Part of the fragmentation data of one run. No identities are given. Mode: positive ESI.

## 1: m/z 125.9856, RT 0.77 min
84.960 : 100; 110.973 : 47; 115.026 : 53; 116.133 : 16; 122.029 : 40; 124.028 : 47

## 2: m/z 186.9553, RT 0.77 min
86.099 : 38; 88.955 : 35; 108.075 : 34; 116.052 : 47; 118.089 : 42; 144.082 : 62; 146.062 : 100; 153.962 : 38; 167.972 : 33; 170.060 : 31; 170.086 : 31; 173.045 : 39; 175.042 : 35; 181.947 : 31

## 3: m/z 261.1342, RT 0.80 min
117.054 : 7; 132.102 : 27; 141.035 : 7; 144.096 : 9; 157.131 : 7; 170.086 : 7; 174.992 : 7; 209.070 : 7; 217.125 : 16; 230.105 : 7; 243.129 : 14; 244.121 : 9; 245.069 : 9; 261.131 : 100

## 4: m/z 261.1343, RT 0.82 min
103.092 : 8; 113.039 : 7; 115.077 : 7; 131.082 : 7; 132.099 : 12; 142.042 : 8; 151.114 : 8; 183.778 : 8; 189.046 : 7; 198.113 : 8; 221.042 : 7; 243.138 : 8; 244.123 : 11; 261.134 : 100

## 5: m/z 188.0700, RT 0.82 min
101.077 : 20; 118.064 : 21; 124.037 : 19; 132.106 : 22; 138.085 : 21; 142.120 : 31; 143.077 : 22; 143.116 : 64; 144.070 : 32; 146.062 : 50; 146.839 : 18; 153.056 : 23; 169.088 : 37; 188.068 : 100

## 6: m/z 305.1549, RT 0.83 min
86.095 : 21; 132.105 : 22; 136.074 : 21; 147.075 : 50; 155.047 : 20; 173.125 : 22; 174.115 : 19; 175.067 : 34; 203.131 : 19; 219.134 : 19; 245.109 : 25; 263.102 : 20; 281.909 : 23; 305.155 : 100

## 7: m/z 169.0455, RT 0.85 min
101.063 : 27; 116.030 : 35; 124.075 : 29; 128.102 : 30; 137.090 : 30; 141.061 : 34; 145.089 : 32; 146.009 : 24; 150.044 : 42; 151.079 : 33; 157.076 : 40; 158.057 : 27; 159.055 : 32; 169.047 : 100

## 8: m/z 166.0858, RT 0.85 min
107.051 : 30; 107.086 : 27; 120.082 : 83; 121.085 : 33; 125.984 : 30; 131.050 : 51; 141.063 : 33; 142.968 : 29; 143.996 : 32; 146.994 : 23; 149.025 : 25; 149.064 : 29; 162.010 : 23; 166.088 : 100

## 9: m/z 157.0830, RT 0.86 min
98.052 : 9; 99.045 : 9; 110.070 : 9; 111.084 : 11; 111.966 : 10; 112.078 : 11; 123.092 : 11; 126.042 : 10; 126.100 : 8; 137.027 : 7; 139.035 : 11; 139.070 : 11; 141.094 : 9; 157.082 : 100

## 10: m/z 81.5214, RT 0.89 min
79.017 : 100

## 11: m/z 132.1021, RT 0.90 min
84.087 : 12; 85.111 : 10; 86.093 : 37; 88.022 : 35; 89.010 : 42; 91.024 : 50; 97.028 : 37; 113.054 : 25; 113.965 : 32; 114.062 : 26; 114.100 : 5; 116.002 : 41; 116.069 : 100; 124.958 : 20

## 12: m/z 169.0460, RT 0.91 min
80.877 : 38; 85.111 : 23; 99.860 : 24; 110.066 : 22; 116.034 : 32; 124.051 : 31; 126.957 : 27; 131.980 : 28; 143.989 : 24; 147.001 : 23; 147.056 : 41; 150.026 : 26; 152.027 : 21; 169.046 : 100

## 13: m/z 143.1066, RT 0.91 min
84.958 : 26; 97.063 : 21; 97.100 : 19; 107.086 : 32; 113.062 : 21; 113.965 : 24; 125.095 : 38; 125.989 : 25; 126.101 : 33; 129.037 : 18; 143.105 : 100

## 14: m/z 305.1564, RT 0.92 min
136.954 : 15; 147.074 : 17; 147.090 : 15; 148.080 : 15; 157.048 : 17; 159.088 : 15; 175.071 : 69; 176.074 : 15; 199.080 : 15; 219.133 : 24; 255.112 : 18; 286.134 : 15; 286.281 : 15; 305.154 : 100

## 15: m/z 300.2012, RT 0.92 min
80.048 : 31; 99.084 : 32; 129.062 : 27; 140.075 : 27; 157.085 : 26; 166.132 : 27; 211.009 : 31; 239.097 : 26; 251.123 : 33; 259.023 : 32; 278.923 : 30; 283.175 : 100; 284.185 : 30; 285.169 : 30

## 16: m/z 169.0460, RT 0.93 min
98.066 : 21; 104.922 : 10; 105.042 : 43; 123.076 : 32; 124.046 : 24; 127.069 : 38; 130.998 : 31; 137.994 : 21; 149.030 : 28; 150.056 : 29; 153.105 : 29; 161.007 : 40; 169.048 : 100

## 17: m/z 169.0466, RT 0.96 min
107.088 : 22; 109.059 : 26; 115.037 : 38; 123.116 : 23; 125.062 : 26; 128.014 : 30; 151.090 : 41; 164.040 : 30; 169.047 : 100

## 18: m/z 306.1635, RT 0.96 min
129.066 : 29; 132.101 : 43; 139.007 : 25; 147.078 : 27; 175.070 : 56; 176.065 : 30; 193.076 : 27; 200.167 : 26; 219.149 : 55; 248.896 : 26; 270.129 : 26; 271.094 : 30; 283.025 : 27; 306.163 : 100

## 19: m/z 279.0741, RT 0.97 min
86.916 : 51; 118.080 : 34; 139.080 : 35; 176.970 : 32; 192.083 : 38; 208.065 : 48; 218.108 : 34; 219.048 : 54; 233.067 : 34; 234.021 : 34; 241.049 : 51; 251.078 : 100; 253.062 : 33; 261.213 : 35

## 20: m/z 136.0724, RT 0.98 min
79.929 : 4; 96.992 : 7; 104.847 : 15; 112.982 : 14; 117.089 : 10; 117.105 : 6; 124.035 : 18; 126.049 : 13; 128.147 : 7; 133.054 : 15; 136.073 : 100

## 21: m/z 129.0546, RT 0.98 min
86.095 : 55; 87.031 : 64; 96.996 : 42; 98.926 : 45; 100.080 : 46; 101.060 : 39; 105.036 : 59; 111.043 : 100; 111.078 : 41

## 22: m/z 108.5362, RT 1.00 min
89.507 : 30; 96.010 : 26; 97.751 : 6; 98.020 : 25; 98.511 : 100

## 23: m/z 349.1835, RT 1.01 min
117.077 : 27; 125.160 : 27; 126.085 : 25; 150.916 : 32; 172.062 : 27; 185.081 : 45; 188.068 : 27; 195.015 : 28; 195.056 : 31; 205.089 : 27; 222.033 : 28; 303.162 : 25; 329.183 : 27; 349.186 : 100

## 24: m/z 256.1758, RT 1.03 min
89.059 : 20; 129.096 : 16; 133.088 : 19; 153.056 : 16; 180.035 : 18; 181.093 : 15; 193.124 : 20; 197.038 : 17; 225.100 : 16; 235.087 : 21; 239.145 : 100; 239.186 : 19; 240.158 : 19; 241.099 : 16

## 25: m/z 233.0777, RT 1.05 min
85.027 : 30; 115.977 : 27; 134.088 : 33; 144.032 : 26; 144.104 : 34; 151.076 : 29; 160.055 : 37; 167.082 : 32; 173.080 : 34; 181.055 : 34; 207.032 : 34; 216.108 : 28; 217.103 : 31; 233.080 : 100

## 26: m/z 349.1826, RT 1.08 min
132.097 : 22; 133.086 : 21; 162.098 : 27; 188.072 : 36; 191.063 : 27; 202.070 : 22; 203.049 : 27; 205.100 : 41; 213.047 : 19; 219.054 : 25; 220.912 : 22; 245.925 : 23; 283.076 : 19; 349.178 : 100

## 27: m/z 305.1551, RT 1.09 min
114.079 : 11; 132.106 : 22; 171.075 : 12; 175.065 : 12; 177.057 : 11; 191.076 : 11; 209.027 : 13; 213.085 : 12; 223.258 : 14; 261.139 : 12; 277.059 : 12; 288.253 : 12; 303.200 : 19; 305.157 : 100

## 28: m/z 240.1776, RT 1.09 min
94.034 : 54; 95.058 : 71; 112.969 : 67; 119.082 : 61; 138.988 : 58; 146.998 : 50; 162.975 : 71; 163.008 : 62; 164.081 : 63; 195.121 : 100; 204.107 : 84; 217.999 : 60; 223.075 : 52; 233.963 : 66

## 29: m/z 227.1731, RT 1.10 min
81.069 : 51; 114.092 : 100; 115.082 : 64; 116.964 : 54; 133.028 : 52; 136.072 : 65; 159.967 : 53; 166.068 : 67; 169.088 : 77; 183.111 : 53; 186.974 : 59; 191.027 : 75; 196.093 : 83; 227.172 : 52

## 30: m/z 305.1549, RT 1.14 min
85.907 : 67; 105.057 : 61; 135.074 : 64; 137.059 : 100; 143.103 : 62; 145.057 : 78; 146.093 : 85; 188.027 : 70; 219.057 : 78; 244.885 : 71; 270.149 : 69; 283.212 : 79; 286.181 : 80; 303.187 : 92

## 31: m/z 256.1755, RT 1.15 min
124.969 : 37; 133.046 : 39; 133.087 : 74; 169.061 : 43; 175.068 : 45; 177.063 : 47; 191.123 : 34; 195.126 : 39; 196.988 : 31; 197.158 : 33; 216.055 : 38; 239.148 : 100; 240.091 : 33; 240.157 : 97

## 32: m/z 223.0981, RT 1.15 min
105.071 : 67; 111.051 : 65; 119.045 : 61; 123.111 : 63; 125.093 : 89; 139.972 : 70; 141.957 : 99; 165.065 : 64; 175.037 : 83; 181.090 : 64; 184.001 : 100; 202.036 : 63; 202.146 : 100; 212.021 : 86

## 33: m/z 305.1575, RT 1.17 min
86.097 : 36; 136.074 : 30; 142.085 : 30; 167.102 : 31; 173.991 : 24; 183.112 : 33; 188.090 : 28; 217.067 : 25; 225.175 : 26; 233.067 : 28; 260.166 : 25; 285.183 : 28; 303.184 : 26; 305.156 : 100

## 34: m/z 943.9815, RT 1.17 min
94.001 : 28; 151.068 : 33; 205.099 : 30; 282.941 : 33; 328.156 : 30; 352.977 : 28; 364.953 : 29; 469.211 : 31; 540.927 : 29; 674.586 : 43; 734.988 : 28; 749.121 : 30; 756.621 : 31; 943.983 : 100

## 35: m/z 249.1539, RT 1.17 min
129.046 : 39; 136.074 : 100; 149.056 : 39; 154.086 : 28; 176.027 : 47; 182.092 : 38; 183.998 : 41; 185.019 : 36; 203.019 : 47; 206.845 : 38; 221.035 : 35; 230.102 : 34; 231.135 : 36; 249.152 : 70

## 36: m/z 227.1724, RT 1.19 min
80.018 : 28; 114.089 : 100; 114.971 : 23; 124.088 : 28; 129.055 : 22; 138.087 : 26; 143.994 : 30; 167.079 : 24; 183.108 : 76; 184.114 : 31; 185.070 : 24; 200.970 : 25; 210.109 : 28; 216.072 : 32

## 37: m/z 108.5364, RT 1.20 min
96.006 : 38; 97.512 : 37; 98.512 : 100

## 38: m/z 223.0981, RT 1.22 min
98.974 : 71; 123.100 : 67; 133.028 : 71; 139.070 : 67; 159.963 : 61; 163.044 : 80; 165.053 : 65; 177.098 : 100; 189.130 : 70; 204.022 : 61; 204.141 : 73; 205.122 : 66; 214.832 : 80; 223.099 : 64

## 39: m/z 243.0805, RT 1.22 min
79.054 : 73; 105.034 : 60; 126.981 : 56; 156.993 : 58; 157.049 : 70; 178.172 : 54; 181.047 : 65; 181.084 : 67; 203.018 : 67; 213.122 : 57; 221.024 : 76; 221.047 : 64; 237.001 : 63; 243.082 : 100

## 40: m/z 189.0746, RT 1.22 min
97.989 : 22; 118.060 : 22; 130.137 : 26; 142.063 : 42; 144.081 : 32; 145.076 : 26; 146.059 : 100; 147.087 : 24; 148.063 : 25; 166.040 : 24; 171.052 : 24; 171.106 : 27; 179.070 : 23; 186.059 : 22

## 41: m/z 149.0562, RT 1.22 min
102.067 : 100; 105.028 : 50; 107.049 : 48; 115.090 : 57; 119.086 : 77; 119.162 : 64; 120.025 : 62; 130.062 : 67; 131.068 : 26; 131.935 : 68; 132.006 : 75; 135.049 : 70; 143.034 : 18; 149.060 : 51

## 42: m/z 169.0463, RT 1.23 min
86.064 : 17; 107.084 : 17; 107.962 : 16; 109.030 : 20; 109.099 : 14; 110.979 : 15; 139.056 : 20; 140.118 : 16; 141.087 : 17; 151.119 : 16; 151.941 : 15; 153.090 : 20; 160.987 : 16; 169.045 : 100

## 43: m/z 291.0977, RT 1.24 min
116.069 : 47; 132.106 : 65; 145.030 : 100; 162.058 : 77; 165.045 : 47; 199.058 : 52; 203.017 : 44; 214.165 : 55; 221.027 : 45; 228.066 : 66; 228.988 : 52; 261.094 : 62; 263.076 : 47; 273.088 : 44

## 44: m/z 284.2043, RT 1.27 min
89.064 : 38; 133.078 : 42; 140.101 : 42; 177.113 : 46; 198.069 : 40; 200.080 : 50; 202.973 : 43; 229.123 : 46; 236.084 : 50; 239.152 : 100; 240.150 : 42; 245.072 : 46; 257.078 : 41; 265.247 : 42

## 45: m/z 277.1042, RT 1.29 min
83.052 : 66; 161.125 : 39; 173.086 : 40; 184.179 : 43; 189.032 : 47; 206.049 : 46; 209.053 : 46; 218.108 : 43; 237.058 : 40; 238.059 : 41; 239.229 : 37; 253.107 : 39; 257.235 : 37; 277.102 : 100

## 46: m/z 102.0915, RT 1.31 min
79.016 : 35; 84.086 : 26; 84.958 : 22; 88.024 : 100; 89.062 : 7; 97.032 : 27; 99.929 : 8; 100.033 : 31; 102.088 : 87

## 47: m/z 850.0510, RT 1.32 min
170.052 : 52; 205.100 : 55; 223.059 : 49; 230.060 : 47; 236.974 : 47; 295.924 : 52; 397.032 : 64; 440.988 : 45; 442.082 : 57; 480.103 : 50; 503.154 : 50; 527.991 : 63; 567.991 : 59; 808.000 : 100

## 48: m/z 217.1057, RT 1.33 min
105.036 : 67; 113.060 : 60; 125.098 : 78; 125.987 : 49; 144.094 : 60; 154.988 : 48; 155.064 : 84; 157.086 : 48; 172.109 : 58; 173.080 : 69; 183.103 : 100; 193.046 : 80; 197.840 : 44; 199.134 : 89

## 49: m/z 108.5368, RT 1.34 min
86.516 : 22; 87.003 : 29; 98.014 : 36; 98.511 : 100; 99.757 : 15

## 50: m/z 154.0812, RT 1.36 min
109.101 : 58; 113.965 : 62; 114.090 : 71; 130.058 : 100; 134.961 : 60; 135.093 : 58; 135.118 : 68; 137.106 : 81

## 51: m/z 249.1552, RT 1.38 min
83.021 : 20; 119.095 : 23; 136.073 : 100; 137.073 : 23; 154.086 : 14; 171.075 : 21; 173.989 : 16; 195.999 : 18; 229.015 : 20; 247.230 : 21; 249.154 : 32

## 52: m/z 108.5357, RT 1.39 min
87.005 : 62; 89.506 : 48; 91.516 : 56; 96.002 : 31; 98.023 : 64; 98.513 : 100

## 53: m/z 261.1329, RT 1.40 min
86.062 : 6; 86.114 : 5; 105.857 : 5; 129.894 : 6; 130.058 : 5; 132.081 : 6; 132.102 : 24; 143.053 : 5; 210.060 : 6; 211.980 : 6; 214.139 : 8; 216.049 : 6; 244.120 : 5; 261.131 : 100

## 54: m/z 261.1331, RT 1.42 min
87.042 : 8; 132.104 : 13; 164.076 : 9; 165.122 : 8; 186.999 : 10; 188.071 : 7; 192.999 : 8; 201.119 : 10; 216.195 : 8; 217.032 : 7; 217.158 : 9; 245.094 : 14; 254.932 : 8; 261.130 : 100

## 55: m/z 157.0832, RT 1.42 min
77.005 : 17; 97.063 : 14; 110.068 : 9; 113.020 : 15; 117.060 : 14; 133.993 : 7; 140.080 : 12; 140.111 : 4; 140.132 : 18; 141.097 : 12; 145.031 : 23; 147.003 : 6; 157.081 : 100

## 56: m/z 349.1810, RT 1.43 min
133.109 : 23; 139.056 : 21; 156.106 : 21; 170.055 : 28; 171.010 : 22; 171.078 : 23; 188.077 : 28; 205.151 : 22; 237.048 : 26; 244.133 : 23; 253.091 : 23; 307.101 : 31; 327.160 : 22; 349.181 : 100

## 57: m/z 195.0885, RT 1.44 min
96.043 : 58; 112.075 : 67; 133.081 : 32; 135.049 : 42; 136.044 : 46; 136.071 : 100; 138.102 : 56; 139.054 : 12; 153.945 : 50; 154.083 : 52; 159.101 : 67; 179.063 : 60; 193.085 : 35

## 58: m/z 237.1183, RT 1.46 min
89.059 : 68; 127.040 : 89; 130.064 : 91; 133.086 : 100; 141.094 : 65; 149.059 : 94; 151.099 : 94; 166.084 : 92; 183.115 : 55; 191.021 : 54; 192.083 : 65; 209.064 : 66; 219.069 : 98; 221.104 : 95

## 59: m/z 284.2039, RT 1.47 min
89.060 : 100; 90.061 : 44; 114.092 : 51; 133.084 : 70; 156.069 : 41; 167.094 : 49; 191.104 : 45; 198.033 : 55; 225.109 : 45; 228.123 : 41; 239.151 : 70; 245.066 : 48; 261.051 : 43; 282.293 : 41

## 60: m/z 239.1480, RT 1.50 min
89.061 : 52; 90.065 : 27; 97.118 : 28; 133.084 : 100; 169.974 : 46; 170.068 : 36; 173.866 : 32; 177.107 : 34; 193.098 : 44; 195.070 : 28; 220.058 : 29; 221.139 : 32; 233.912 : 45; 239.151 : 51

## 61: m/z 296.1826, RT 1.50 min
136.079 : 38; 139.110 : 33; 166.091 : 31; 167.089 : 28; 170.049 : 30; 177.115 : 42; 183.097 : 100; 183.139 : 30; 217.073 : 32; 239.244 : 33; 257.021 : 37; 275.260 : 32; 278.104 : 35; 280.146 : 27

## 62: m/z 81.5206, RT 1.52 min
79.017 : 100

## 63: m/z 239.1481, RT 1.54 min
89.060 : 61; 95.091 : 17; 133.082 : 21; 134.085 : 21; 136.065 : 18; 161.062 : 22; 163.072 : 22; 163.105 : 19; 179.068 : 21; 206.083 : 22; 216.011 : 22; 221.122 : 24; 231.023 : 22; 239.146 : 100

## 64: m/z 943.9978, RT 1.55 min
237.078 : 31; 437.052 : 31; 466.941 : 26; 488.160 : 29; 493.326 : 32; 566.675 : 36; 600.264 : 33; 642.432 : 28; 647.516 : 31; 665.064 : 23; 677.989 : 25; 838.775 : 23; 900.947 : 25; 944.004 : 100

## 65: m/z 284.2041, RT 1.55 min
78.914 : 59; 89.008 : 50; 93.013 : 47; 121.099 : 55; 133.087 : 77; 147.911 : 68; 171.057 : 51; 177.112 : 88; 197.089 : 75; 217.073 : 74; 239.152 : 100; 240.146 : 94; 248.250 : 52; 269.170 : 51

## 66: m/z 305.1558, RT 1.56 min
111.082 : 18; 127.040 : 20; 137.059 : 22; 155.035 : 22; 196.132 : 23; 198.122 : 18; 203.089 : 21; 243.125 : 20; 245.069 : 19; 246.097 : 26; 246.122 : 21; 265.073 : 22; 289.084 : 23; 305.156 : 100

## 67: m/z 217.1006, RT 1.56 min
115.077 : 46; 118.048 : 47; 144.079 : 100; 151.973 : 56; 152.044 : 43; 158.099 : 32; 165.007 : 51; 170.057 : 36; 176.030 : 52; 176.933 : 43; 188.066 : 40; 194.119 : 51; 195.037 : 53; 217.098 : 38

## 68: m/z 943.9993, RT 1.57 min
157.081 : 27; 243.082 : 32; 259.094 : 29; 339.107 : 37; 343.035 : 27; 424.473 : 41; 452.957 : 27; 475.043 : 32; 481.075 : 26; 519.611 : 38; 528.531 : 29; 586.527 : 29; 596.879 : 32; 944.005 : 100

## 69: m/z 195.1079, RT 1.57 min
93.017 : 52; 94.115 : 50; 111.030 : 62; 115.116 : 49; 135.042 : 28; 136.071 : 100; 138.064 : 26; 139.059 : 50; 154.091 : 65; 170.026 : 36; 176.059 : 57; 176.148 : 50; 179.095 : 54; 184.984 : 48

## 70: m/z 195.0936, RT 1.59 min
114.045 : 23; 114.092 : 25; 114.973 : 22; 121.099 : 30; 131.944 : 20; 133.090 : 19; 135.044 : 23; 136.074 : 100; 138.071 : 21; 139.061 : 21; 167.007 : 20; 171.971 : 24; 173.078 : 38; 185.019 : 26

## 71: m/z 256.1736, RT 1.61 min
89.062 : 18; 93.070 : 21; 114.094 : 17; 133.081 : 28; 161.062 : 21; 163.001 : 16; 174.982 : 17; 184.023 : 17; 195.099 : 15; 215.071 : 18; 220.212 : 17; 222.027 : 20; 227.043 : 18; 239.149 : 100

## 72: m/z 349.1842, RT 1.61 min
123.089 : 16; 136.074 : 24; 143.106 : 25; 154.046 : 24; 185.084 : 25; 199.061 : 20; 209.004 : 21; 229.925 : 20; 238.105 : 16; 239.093 : 28; 307.121 : 20; 322.113 : 18; 333.018 : 20; 349.183 : 100

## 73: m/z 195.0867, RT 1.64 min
89.055 : 19; 107.075 : 23; 111.042 : 20; 120.054 : 19; 135.072 : 22; 136.075 : 71; 138.045 : 20; 139.052 : 20; 148.054 : 23; 150.104 : 20; 152.047 : 20; 161.055 : 27; 193.101 : 20; 195.084 : 100

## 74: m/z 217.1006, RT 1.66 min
135.079 : 58; 144.079 : 100; 147.039 : 48; 160.052 : 55; 165.097 : 62; 174.992 : 55; 179.004 : 54; 183.010 : 50; 183.097 : 59; 189.078 : 59; 191.013 : 57; 192.055 : 55; 201.187 : 50; 204.056 : 49

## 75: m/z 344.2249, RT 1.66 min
77.046 : 47; 114.091 : 100; 139.105 : 58; 167.099 : 53; 183.098 : 52; 184.077 : 60; 222.050 : 48; 229.087 : 70; 229.924 : 48; 233.082 : 47; 260.070 : 44; 301.096 : 44; 311.909 : 64; 327.198 : 52

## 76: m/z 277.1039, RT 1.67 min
114.088 : 30; 116.069 : 35; 132.065 : 49; 134.048 : 36; 148.976 : 30; 166.109 : 27; 178.916 : 29; 187.091 : 27; 201.178 : 36; 219.056 : 33; 228.958 : 32; 234.057 : 33; 255.967 : 28; 277.108 : 100

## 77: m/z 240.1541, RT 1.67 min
89.063 : 54; 89.077 : 46; 102.101 : 45; 116.086 : 43; 123.120 : 42; 133.087 : 100; 134.089 : 55; 140.136 : 42; 151.102 : 42; 162.007 : 44; 199.990 : 48; 210.109 : 39; 221.142 : 51; 229.099 : 38

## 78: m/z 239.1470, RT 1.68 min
89.059 : 100; 111.078 : 23; 117.086 : 20; 121.042 : 22; 133.084 : 56; 163.075 : 27; 177.106 : 22; 179.110 : 23; 181.084 : 20; 183.099 : 23; 205.125 : 20; 216.060 : 23; 235.068 : 23; 239.150 : 95

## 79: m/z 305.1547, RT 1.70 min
115.064 : 9; 115.081 : 10; 129.019 : 9; 146.077 : 14; 171.080 : 9; 178.964 : 9; 181.052 : 9; 216.908 : 9; 217.075 : 16; 263.087 : 10; 288.182 : 14; 303.144 : 9; 303.186 : 10; 305.156 : 100

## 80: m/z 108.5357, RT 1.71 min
87.006 : 56; 98.019 : 68; 98.515 : 100; 98.533 : 34

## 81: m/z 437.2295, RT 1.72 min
248.908 : 19; 253.119 : 23; 255.042 : 19; 259.044 : 23; 281.135 : 25; 304.136 : 21; 313.005 : 26; 315.105 : 19; 338.408 : 21; 339.202 : 23; 349.233 : 26; 350.204 : 20; 389.104 : 19; 437.233 : 100

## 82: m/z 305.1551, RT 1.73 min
95.048 : 10; 107.086 : 10; 131.082 : 10; 145.067 : 12; 146.082 : 19; 171.140 : 10; 172.062 : 11; 182.086 : 11; 186.075 : 10; 189.087 : 10; 206.089 : 10; 245.079 : 10; 303.190 : 13; 305.154 : 100

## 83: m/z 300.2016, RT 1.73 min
89.062 : 42; 101.079 : 34; 126.031 : 44; 132.046 : 38; 133.083 : 62; 153.162 : 35; 177.106 : 44; 183.080 : 42; 193.005 : 39; 260.051 : 35; 260.093 : 38; 283.045 : 49; 283.172 : 100; 284.172 : 37

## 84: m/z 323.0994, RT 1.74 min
110.068 : 51; 122.075 : 52; 127.073 : 43; 153.058 : 51; 181.042 : 60; 204.016 : 48; 211.093 : 49; 251.072 : 71; 252.073 : 57; 274.041 : 48; 277.097 : 100; 283.052 : 44; 306.150 : 51; 321.133 : 77

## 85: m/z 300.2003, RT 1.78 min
133.089 : 32; 140.983 : 18; 163.036 : 18; 163.171 : 18; 178.122 : 19; 187.001 : 21; 199.083 : 22; 223.065 : 19; 239.112 : 21; 269.049 : 19; 272.057 : 23; 276.260 : 18; 283.172 : 100; 284.180 : 44

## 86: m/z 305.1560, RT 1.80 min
133.102 : 8; 145.103 : 8; 146.086 : 7; 147.044 : 10; 187.134 : 7; 223.228 : 8; 225.043 : 9; 234.736 : 7; 251.165 : 7; 255.039 : 8; 258.122 : 7; 286.107 : 7; 303.140 : 11; 305.157 : 100

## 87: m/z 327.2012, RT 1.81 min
89.057 : 87; 129.103 : 77; 133.081 : 51; 133.097 : 52; 138.104 : 53; 173.044 : 47; 178.115 : 48; 187.967 : 52; 189.127 : 100; 214.972 : 49; 239.148 : 54; 239.164 : 55; 302.177 : 64; 311.071 : 48

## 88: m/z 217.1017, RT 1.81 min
109.067 : 33; 111.082 : 41; 128.983 : 49; 170.117 : 44; 173.104 : 36; 179.965 : 31; 181.085 : 53; 188.068 : 31; 194.127 : 36; 195.134 : 40; 200.122 : 38; 201.026 : 29; 211.006 : 40; 217.103 : 100

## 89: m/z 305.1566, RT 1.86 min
86.103 : 5; 97.004 : 5; 113.058 : 5; 117.071 : 4; 146.080 : 12; 147.085 : 5; 242.766 : 4; 251.090 : 5; 252.074 : 4; 253.756 : 4; 261.059 : 4; 289.013 : 5; 289.145 : 5; 305.157 : 100

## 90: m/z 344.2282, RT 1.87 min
115.082 : 22; 137.057 : 20; 155.112 : 28; 173.081 : 20; 177.122 : 34; 189.010 : 22; 209.096 : 20; 228.126 : 20; 283.174 : 22; 298.121 : 21; 309.198 : 22; 316.035 : 21; 327.199 : 100; 328.197 : 35

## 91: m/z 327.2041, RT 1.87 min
89.058 : 55; 127.109 : 58; 133.084 : 94; 163.123 : 52; 177.135 : 52; 183.100 : 53; 199.053 : 54; 205.060 : 51; 205.163 : 56; 262.072 : 57; 283.169 : 100; 304.813 : 60; 306.043 : 56; 325.125 : 52

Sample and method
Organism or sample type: Homo sapiens
Acquired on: maXis
Method: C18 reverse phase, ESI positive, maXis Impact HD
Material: skin swab, middle finger
Extract: ethanol-water (1:1)
Clinical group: healthy
Study: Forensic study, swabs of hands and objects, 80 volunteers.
